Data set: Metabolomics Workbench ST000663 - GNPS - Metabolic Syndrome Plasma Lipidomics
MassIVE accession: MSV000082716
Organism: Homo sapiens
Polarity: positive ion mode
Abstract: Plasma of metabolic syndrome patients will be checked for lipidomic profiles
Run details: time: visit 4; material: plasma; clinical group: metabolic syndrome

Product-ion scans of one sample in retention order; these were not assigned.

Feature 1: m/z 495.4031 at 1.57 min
184.072 999
436.174 616
478.234 344
441.380 331
229.000 238
259.134 222
478.305 172
185.071 161
321.218 141
183.038 133
229.026 60

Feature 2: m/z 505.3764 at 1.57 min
505.376 999
488.359 462
362.222 224
364.286 210
361.208 111
177.110 95
487.294 68
166.087 68
89.059 67
121.064 61
487.330 55
360.212 47
248.208 39
134.089 36
292.234 32
362.198 30
210.115 27
184.070 25
133.088 25
165.090 24
360.232 24
71.088 21
222.134 18
91.064 18
333.291 17
147.086 15

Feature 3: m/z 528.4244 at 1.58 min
528.427 999
387.292 585
88.112 558
510.303 210
493.397 106
184.071 88
104.105 83
478.329 60
240.099 53
511.392 46
469.271 44
339.287 38
133.103 31
504.326 31
498.783 30
219.183 30
439.352 29
88.079 26
263.238 22
209.158 20

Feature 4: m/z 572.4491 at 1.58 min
572.451 999
184.072 514
88.111 247
542.268 199
104.108 117
519.397 86
537.352 70
479.324 66
555.427 36
537.402 35
185.154 31
105.111 23
186.076 21
124.993 17
497.342 17

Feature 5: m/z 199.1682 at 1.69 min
157.973 999
69.072 694
111.118 599
199.166 561
98.975 514
55.058 238
98.959 158
180.978 132
57.937 128
126.967 124
158.014 123
100.077 122
134.955 117
139.999 116
144.953 77
75.947 75
74.099 74
116.970 69
181.163 66
175.985 65
74.945 64
97.067 60
116.946 50
181.118 49
142.077 44
93.069 35

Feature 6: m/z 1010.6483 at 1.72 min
1010.643 999
518.320 309
544.340 202
534.288 99
496.342 97
485.254 50
762.974 36
459.251 34
520.327 31
519.318 31
497.345 31
522.368 31
104.105 30
775.983 22
534.314 22
991.550 19
906.431 18
562.322 18
545.335 18
776.491 17
950.440 16
522.344 16
528.344 14
184.073 14
510.349 12
496.318 12
560.329 11
546.359 11

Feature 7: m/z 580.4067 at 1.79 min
522.353 999
184.073 140
580.403 112
504.343 57
104.108 34

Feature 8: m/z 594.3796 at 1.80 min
594.372 999
184.073 283
534.283 62
535.273 54
104.108 29
535.296 24
576.468 20
497.093 19
557.463 17
478.260 17
475.207 17
558.465 16
435.164 11
449.202 11
86.100 11
419.187 11
162.946 11
496.345 9

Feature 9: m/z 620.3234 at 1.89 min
620.325 999
184.074 178
560.302 135
504.278 85
501.240 72
104.108 52
560.180 45
445.202 31
441.209 24
457.202 23
560.221 23
522.356 22
560.375 22
296.053 20
475.216 18
603.262 16
603.416 16
602.427 16
321.230 15
321.199 12
560.348 12
504.308 11
480.298 11
475.245 11
162.948 10
618.355 8
585.423 8
88.111 8

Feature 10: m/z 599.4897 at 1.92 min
319.194 999
599.481 327
337.204 242

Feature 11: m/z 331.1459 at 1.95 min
235.149 999
220.125 972
281.107 111
205.101 106
313.138 92
149.025 81
314.148 80
295.229 79
91.054 58
299.118 58
223.145 50
237.163 46
207.114 45
92.059 44
225.063 43
219.118 35
251.154 34
150.028 30

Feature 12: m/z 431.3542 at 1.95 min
431.350 999
413.336 398
403.360 278
371.211 236
413.300 99
371.228 94
